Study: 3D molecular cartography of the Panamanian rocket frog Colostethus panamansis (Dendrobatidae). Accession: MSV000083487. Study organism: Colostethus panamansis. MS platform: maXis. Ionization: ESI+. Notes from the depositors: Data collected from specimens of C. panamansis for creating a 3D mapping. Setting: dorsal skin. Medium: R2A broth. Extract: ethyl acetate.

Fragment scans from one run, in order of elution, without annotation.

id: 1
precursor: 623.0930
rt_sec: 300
mzs: [269.9627,287.9740,289.9693,291.9677,311.9796,329.9895,331.9855,333.9838,351.9933,353.9909,394.0088,414.0170,416.0127,456.0320,458.0279,476.0403,478.0370,540.0586,541.0615,558.0707,559.0751,623.0919]
intensities: [63,42,74,47,45,45,148,45,112,51,203,163,140,218,80,222,392,924,131,298,47,999]

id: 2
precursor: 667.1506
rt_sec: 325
mzs: [176.0527,249.9265,322.8452,331.9873,335.1356,359.9554,372.9250,399.9863,416.0093,446.9292,456.0775,458.9077,478.0381,495.3225,536.0922,540.0616,575.9287,622.0868,623.0875]
intensities: [45,38,38,104,52,38,39,38,49,40,46,49,91,50,55,106,44,999,125]

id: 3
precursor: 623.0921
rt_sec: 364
mzs: [269.9638,289.9714,290.9557,291.9653,329.9908,331.9861,333.9822,351.9935,353.9904,374.0028,394.0081,414.0174,416.0142,456.0330,458.0287,476.0412,478.0358,479.0291,540.0579,541.0613,558.0717,623.0919]
intensities: [51,71,47,45,43,120,41,95,48,43,214,140,136,198,80,247,366,47,865,85,278,999]

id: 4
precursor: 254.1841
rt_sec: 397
mzs: [98.0679,99.0714,106.0417,115.0139,136.0776,146.9510,155.0927,156.0934,167.1358,169.1374,187.0105,195.1304,196.1383,209.1290,216.8907,235.0033,254.1858]
intensities: [58,64,57,62,134,88,105,68,264,76,60,999,124,65,50,50,83]

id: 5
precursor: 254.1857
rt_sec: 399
mzs: [122.0896,125.0814,126.0861,136.0777,138.0812,149.0709,155.0924,167.1345,167.9425,169.1462,193.9811,195.1299,195.8293,196.1319,197.1441,216.9588,217.9589,224.9575,225.9138,240.1407,254.1828]
intensities: [49,112,79,198,65,45,56,81,58,56,48,999,46,174,83,45,48,68,45,48,52]

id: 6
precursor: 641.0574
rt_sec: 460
mzs: [446.5330,514.7911,602.0885]
intensities: [409,293,999]

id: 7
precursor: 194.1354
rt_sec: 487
mzs: [105.0792,106.0818,107.0609,108.0101,108.0895,110.0802,117.0039,121.0832,130.0105,133.0769,135.0567,136.0569,136.0909,150.1053,153.0307,160.0159,171.0291,177.0038,178.1071,185.0369,192.1551,194.1339]
intensities: [362,60,543,69,48,48,61,54,45,59,999,59,61,154,55,59,77,46,103,72,55,166]

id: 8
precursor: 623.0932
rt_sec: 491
mzs: [126.0025,287.9766,289.9688,329.9874,331.9886,351.9945,353.9931,374.0036,394.0084,396.0027,414.0169,416.0142,417.0108,456.0308,458.0252,476.0406,478.0367,479.0388,540.0587,541.0653,558.0715,623.0936]
intensities: [38,44,60,38,100,80,40,53,217,39,129,124,47,190,54,168,333,49,954,104,314,999]

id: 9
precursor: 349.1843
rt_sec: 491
mzs: [95.0679,96.0706,112.0964,113.1011,122.0788,124.0537,136.0723,137.0348,138.0393,152.0898,153.0704,169.1230,193.0752,195.1448,196.1446,209.1501,210.0952,213.1552,238.0867,240.9881,287.1460,331.1906]
intensities: [248,62,735,73,139,76,83,999,98,114,63,171,109,221,72,133,470,441,71,68,107,75]

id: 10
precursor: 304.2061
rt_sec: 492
mzs: [98.0686,120.0929,175.1049,200.1234,201.1260,209.1489,217.1546,218.1632,245.1520,246.1566,287.1767,304.2056]
intensities: [83,86,137,137,54,37,377,70,999,165,59,198]

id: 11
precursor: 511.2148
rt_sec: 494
mzs: [203.0985,221.1096,267.1036,268.1038,269.1041,270.2185]
intensities: [253,34,999,105,57,31]

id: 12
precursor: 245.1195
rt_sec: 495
mzs: [125.0820,153.1147,181.1144,182.1182]
intensities: [205,65,999,157]
